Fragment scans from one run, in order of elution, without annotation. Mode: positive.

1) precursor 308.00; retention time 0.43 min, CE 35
up to 5%:
180.10, 238.03
5 to 25%:
175.07, 208.13, 209.14, 245.09
25 to 60%:
202.03, 265.94
over 60%:
244.06, 280.01

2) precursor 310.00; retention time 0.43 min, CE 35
5 to 25%:
177.11, 202.05, 204.06, 209.10, 245.16, 247.07
25 to 60%:
244.06, 246.06, 267.92
over 60%:
281.97

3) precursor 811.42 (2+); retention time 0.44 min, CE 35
5 to 25%:
666.05, 681.04, 722.60, 737.39, 788.12, 801.84, 1164.55, 1165.50
25 to 60%:
680.11
over 60%:
736.60

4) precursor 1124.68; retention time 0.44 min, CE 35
up to 5%:
1037.59, 1038.60, 1095.64, 1096.70
5 to 25%:
994.58, 995.69, 1105.62
25 to 60%:
1106.63
over 60%:
1065.56, 1066.56

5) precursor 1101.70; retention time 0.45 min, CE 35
5 to 25%:
485.24, 486.22, 607.32, 891.24, 892.46, 970.39, 1043.43
25 to 60%:
647.20, 1083.56
over 60%:
665.21

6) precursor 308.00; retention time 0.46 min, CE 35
up to 5%:
180.13, 237.93
5 to 25%:
175.09, 208.17, 209.19, 245.16
25 to 60%:
202.09, 265.94
over 60%:
244.10, 279.99

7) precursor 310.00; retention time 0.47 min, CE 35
5 to 25%:
201.95, 204.06, 209.11, 245.16, 247.14, 281.11
25 to 60%:
244.06, 246.05, 267.95
over 60%:
281.98

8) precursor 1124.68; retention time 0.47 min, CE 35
up to 5%:
864.55, 994.81, 1038.64, 1096.63
5 to 25%:
995.65, 1105.75
25 to 60%:
1065.79, 1106.63
over 60%:
1066.63

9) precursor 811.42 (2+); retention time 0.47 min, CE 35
5 to 25%:
666.11, 680.82, 722.71, 737.43, 788.23, 788.99, 1164.57, 1165.58
25 to 60%:
680.13
over 60%:
736.68

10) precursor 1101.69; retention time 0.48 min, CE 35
up to 5%:
504.20
5 to 25%:
339.30, 485.28, 486.19, 607.18, 892.25, 1043.27, 1083.61
25 to 60%:
647.22
over 60%:
665.32

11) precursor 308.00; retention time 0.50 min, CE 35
up to 5%:
180.18, 216.12
5 to 25%:
175.04, 208.11, 209.20, 245.15
25 to 60%:
202.02, 265.90
over 60%:
244.03, 279.95

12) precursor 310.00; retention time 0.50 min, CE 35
5 to 25%:
202.03, 204.12, 209.09, 245.13, 247.17, 281.17
25 to 60%:
244.06
over 60%:
246.08, 267.88, 282.01

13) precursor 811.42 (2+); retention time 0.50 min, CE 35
5 to 25%:
666.15, 680.87, 722.78, 788.19, 801.89, 1165.49, 1222.54
25 to 60%:
680.17, 737.44
over 60%:
736.72

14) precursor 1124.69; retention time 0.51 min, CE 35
up to 5%:
994.51, 1038.68, 1096.77
5 to 25%:
995.59, 1105.75, 1106.75
25 to 60%:
1065.59
over 60%:
1066.58

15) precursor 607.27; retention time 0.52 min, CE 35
up to 5%:
396.23, 575.23
5 to 25%:
363.21
over 60%:
395.19

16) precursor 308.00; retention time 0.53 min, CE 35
up to 5%:
180.17, 216.08
5 to 25%:
175.14, 208.16, 209.12, 245.09
25 to 60%:
202.11, 265.95
over 60%:
244.05, 280.00

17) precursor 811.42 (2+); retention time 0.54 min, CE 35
5 to 25%:
665.90, 722.62, 737.35, 788.13, 793.61, 1164.50, 1165.50
25 to 60%:
679.80, 680.47
over 60%:
736.56

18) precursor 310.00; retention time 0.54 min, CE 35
up to 5%:
177.02
5 to 25%:
202.00, 204.03, 209.21, 245.07, 247.04
25 to 60%:
244.08, 246.03, 267.92
over 60%:
281.88

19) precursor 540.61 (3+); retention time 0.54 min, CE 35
25 to 60%:
386.66, 437.25, 498.63, 588.47, 707.94
over 60%:
439.30, 466.56, 521.27, 736.50, 872.48

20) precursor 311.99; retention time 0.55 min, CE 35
5 to 25%:
203.99, 206.10, 211.16, 247.10, 269.12, 283.04
25 to 60%:
248.03, 270.05
over 60%:
246.08, 284.00

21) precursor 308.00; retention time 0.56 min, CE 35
up to 5%:
180.13, 238.04
5 to 25%:
175.12, 208.19, 209.18, 245.13
25 to 60%:
202.00, 265.97
over 60%:
244.08, 280.09

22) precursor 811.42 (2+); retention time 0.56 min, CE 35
5 to 25%:
666.41, 722.54, 737.45, 788.10, 793.21, 1164.47, 1165.51
25 to 60%:
679.77, 680.51
over 60%:
736.59

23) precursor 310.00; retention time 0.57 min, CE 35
5 to 25%:
177.16, 202.09, 204.06, 209.08, 245.25, 247.04
25 to 60%:
244.07, 246.04
over 60%:
267.92, 281.92

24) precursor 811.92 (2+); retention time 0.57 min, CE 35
5 to 25%:
722.76, 723.52, 788.68, 793.95, 1165.58, 1166.61
25 to 60%:
680.14, 680.95, 736.62
over 60%:
737.40

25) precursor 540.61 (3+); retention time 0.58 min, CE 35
5 to 25%:
461.98, 487.98, 495.41, 496.78, 512.48, 527.40, 679.17, 808.84
25 to 60%:
735.86
over 60%:
327.21

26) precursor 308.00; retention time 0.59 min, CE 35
up to 5%:
180.15, 238.00
5 to 25%:
175.04, 208.09, 209.15, 245.07
25 to 60%:
202.03, 265.89
over 60%:
244.05, 279.98

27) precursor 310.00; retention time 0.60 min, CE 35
5 to 25%:
177.03, 202.01, 204.04, 209.08, 245.19, 246.98
25 to 60%:
244.05, 246.00, 267.88
over 60%:
281.95

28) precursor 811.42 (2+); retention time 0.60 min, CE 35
5 to 25%:
665.80, 666.51, 722.64, 737.40, 788.10, 1065.47, 1164.49, 1165.52
25 to 60%:
680.12
over 60%:
736.61

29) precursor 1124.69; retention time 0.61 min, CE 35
up to 5%:
864.46, 994.66, 1038.59, 1096.59
5 to 25%:
995.60, 1105.70
25 to 60%:
1065.73, 1106.62
over 60%:
1066.60

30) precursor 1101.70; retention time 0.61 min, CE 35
5 to 25%:
339.04, 485.22, 486.29, 607.09, 891.37, 892.37, 1043.46
25 to 60%:
647.31, 1083.53
over 60%:
665.29

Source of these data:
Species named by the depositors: Arabidopsis thaliana
Instrument: LTQ-FT (Thermo Fisher Scientific)
Sample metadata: genotype: wild-type; organism: Arabidopsis thaliana; tissue: leaf
Dataset: Arabidopsis thaliana leaf metabolite analysis for a software test
